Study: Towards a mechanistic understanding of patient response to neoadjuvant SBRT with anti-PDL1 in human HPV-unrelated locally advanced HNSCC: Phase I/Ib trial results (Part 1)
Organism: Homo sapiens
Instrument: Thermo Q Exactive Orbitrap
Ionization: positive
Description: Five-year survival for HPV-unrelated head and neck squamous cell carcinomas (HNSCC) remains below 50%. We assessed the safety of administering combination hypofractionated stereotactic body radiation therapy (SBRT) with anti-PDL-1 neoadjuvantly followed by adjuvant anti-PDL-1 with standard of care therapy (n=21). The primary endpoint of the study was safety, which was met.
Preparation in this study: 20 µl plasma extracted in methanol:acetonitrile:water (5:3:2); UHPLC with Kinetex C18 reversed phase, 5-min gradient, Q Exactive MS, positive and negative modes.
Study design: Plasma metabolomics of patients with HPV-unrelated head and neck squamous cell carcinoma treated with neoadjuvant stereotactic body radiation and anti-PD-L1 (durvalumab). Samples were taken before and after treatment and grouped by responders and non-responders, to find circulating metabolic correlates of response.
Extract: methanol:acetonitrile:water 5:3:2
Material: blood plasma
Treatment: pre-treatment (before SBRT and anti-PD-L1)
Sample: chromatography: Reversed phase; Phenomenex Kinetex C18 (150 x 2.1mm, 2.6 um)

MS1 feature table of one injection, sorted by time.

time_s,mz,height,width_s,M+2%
224,110.522,3.0e4,3,-
224,81.054,2.6e4,6,-
224,98.097,2.1e4,3,-
224,611.167,1.8e4,2,-
224,669.174,1.6e4,3,-
224,299.258,1.5e4,3,-
224,178.117,1.5e4,3,-
226,838.509,1.9e4,2,-
227,80.949,1.7e5,8,-
227,216.923,8.9e4,2,-
227,89.069,3.0e5,4,-
227,226.951,2.4e5,1,-
227,158.964,1.5e5,1,-
227,146.117,1.2e5,2,-
227,804.550,1.1e5,3,-
227,725.556,7.6e4,2,-
227,247.166,6.2e4,2,-
227,132.003,5.7e4,2,-
227,830.565,3.5e4,2,-
227,130.159,2.2e5,1,-
227,88.113,2.0e5,1,-
227,192.062,1.5e5,2,-
227,115.557,1.5e5,2,-
227,113.518,1.5e5,1,-
227,103.956,1.4e5,1,-
227,227.154,1.2e5,1,-
227,153.033,8.6e4,2,-
227,100.113,8.5e4,1,-
227,122.097,7.5e4,1,-
227,105.954,7.1e4,1,-
227,169.046,7.0e4,2,-
227,150.128,6.7e4,1,-
227,132.102,6.6e4,2,-
227,171.006,5.6e4,1,-
227,389.973,4.5e4,2,-
227,796.525,4.1e4,2,-
227,828.551,4.1e4,2,-
227,136.112,3.2e4,1,-
227,213.142,2.9e4,1,-
227,128.107,2.7e4,1,-
227,129.102,2.5e4,1,-
227,768.552,2.4e4,2,-
228,102.533,2.7e5,3,-
228,124.544,2.4e5,2,-
228,82.023,1.4e5,2,-
228,103.032,1.2e5,2,-
228,185.023,1.2e5,1,-
228,115.059,9.4e4,1,-
228,74.531,8.6e4,2,-
228,224.988,3.0e5,2,-
228,354.932,2.7e5,2,-
228,810.599,2.7e5,5,23
228,399.769,2.6e5,2,-
228,111.541,2.5e5,13,-
228,756.552,2.2e5,5,-
228,182.962,2.2e5,2,-
228,221.994,2.1e5,2,-
228,82.538,2.0e5,2,-
228,412.777,1.8e5,2,-
228,411.769,1.5e5,4,-
228,198.010,1.3e5,2,-
228,301.168,1.3e5,5,-
228,124.041,1.2e5,2,-
228,108.525,1.2e5,6,-
228,280.655,1.2e5,6,-
228,768.588,1.1e5,4,-
228,225.987,1.1e5,6,-
228,193.504,1.1e5,1,-
228,95.546,9.9e4,1,-
228,226.216,9.7e4,1,-
228,70.013,9.6e4,4,-
228,271.658,9.5e4,1,-
228,131.552,9.5e4,1,-
228,766.573,9.4e4,5,-
228,202.509,9.4e4,1,-
228,390.772,9.4e4,1,-
228,182.033,8.9e4,1,-
228,165.067,8.4e4,1,-
228,412.293,7.9e4,1,-
228,143.060,7.8e4,1,-
228,115.060,7.8e4,1,-
228,391.274,7.6e4,1,-
228,179.991,6.8e4,1,-
228,156.984,6.5e4,1,-
228,383.789,5.6e4,1,-
228,125.964,5.6e4,1,-
228,143.011,5.4e4,1,-
228,194.986,5.4e4,1,-
228,543.325,5.2e4,1,-
228,156.042,5.1e4,2,-
228,750.590,5.1e4,1,-
228,423.769,5.0e4,1,-
228,326.937,4.6e4,1,-
228,518.322,4.5e4,2,-
228,770.565,4.4e4,3,-
228,750.544,3.8e4,1,-
228,184.030,3.7e4,1,-
228,180.044,2.9e5,10,-
228,732.552,2.1e5,5,-
228,410.761,1.9e5,2,-
228,391.777,1.6e5,4,-
228,131.022,1.3e5,5,-
228,82.015,8.1e4,2,-
228,123.545,7.8e4,2,-
228,129.524,7.7e4,7,-
228,108.962,7.4e4,7,-
228,240.232,6.8e4,2,-
228,109.042,6.2e4,3,-
228,107.026,5.6e4,5,-
228,796.583,5.4e4,3,-
229,759.636,8.7e4,5,-
229,730.593,8.6e4,4,-
229,834.599,7.2e4,4,-
229,812.671,8.1e4,3,-
230,125.530,2.0e5,6,-
230,205.017,1.3e5,4,-
230,87.510,1.1e5,5,-
230,131.024,9.7e4,4,-
230,110.520,7.7e4,8,-
230,329.270,5.9e4,5,-
230,772.583,5.9e4,4,-
230,139.988,3.0e5,7,-
230,701.558,3.0e5,5,-
230,150.996,2.8e5,14,-
230,237.020,2.7e5,7,-
230,352.290,2.5e5,1,-
230,196.017,2.3e5,6,-
230,468.308,2.2e5,3,-
230,546.355,1.8e5,5,-
230,675.543,1.6e5,5,-
230,689.558,1.6e5,3,-
230,380.255,1.5e5,5,-
230,749.588,1.5e5,5,-
230,811.668,1.4e5,3,-
230,82.066,1.4e5,13,-
230,211.513,1.4e5,3,-
230,542.321,1.4e5,6,-
230,342.278,1.4e5,5,-
230,181.014,1.4e5,7,-
230,203.066,1.4e5,13,-
230,141.983,1.4e5,7,-
230,785.650,1.3e5,5,-
230,185.056,1.2e5,4,-
230,133.993,1.2e5,9,-
230,352.224,1.1e5,2,-
230,125.000,1.1e5,3,-
230,191.014,1.1e5,4,-
230,83.486,1.1e5,4,-
230,813.682,1.1e5,5,-
230,510.355,1.0e5,7,-
230,150.988,1.0e5,6,-
230,800.614,9.7e4,3,-
230,336.277,9.5e4,3,-
230,207.017,9.5e4,5,-
230,449.995,8.1e4,2,-
230,763.594,8.0e4,4,-
230,132.035,7.3e4,5,-
230,502.292,6.7e4,5,-
230,406.748,6.5e4,3,-
230,183.010,6.3e4,6,-
230,80.050,2.3e5,12,-
230,137.037,1.6e5,7,-
230,729.589,1.4e5,5,-
230,789.616,1.0e5,5,-
230,152.995,9.3e4,6,-
230,138.995,6.6e4,4,-
231,130.533,1.5e5,4,-
231,141.959,6.2e4,8,-
231,117.025,4.5e4,7,-
231,109.023,2.4e5,8,-
231,691.010,1.6e5,3,-
231,113.017,1.1e5,6,-
231,224.992,9.3e4,8,-
231,101.035,7.1e4,16,-
231,141.951,6.0e4,4,-
231,192.062,6.0e4,8,-
231,237.511,5.7e4,4,-
231,482.324,2.4e5,4,-
231,98.513,2.4e5,8,-
231,124.956,2.3e5,7,-
231,168.999,2.2e5,15,-
231,111.519,2.1e5,7,-
231,172.956,1.5e5,5,-
231,192.022,1.5e5,12,-
231,90.508,1.5e5,5,-
231,111.522,1.3e5,6,-
231,184.985,1.3e5,8,-
231,158.986,1.1e5,7,-
231,75.101,1.0e5,4,-
231,352.792,1.0e5,3,-
231,165.068,8.4e4,3,-
231,207.501,7.1e4,9,-
231,392.279,6.0e4,1,-
231,494.324,5.1e4,4,-
232,297.242,4.8e4,6,-
232,213.983,1.2e5,6,-
232,377.045,1.0e5,5,-
232,355.025,6.5e4,10,-
232,324.001,5.0e4,3,-
232,165.983,2.8e5,15,-
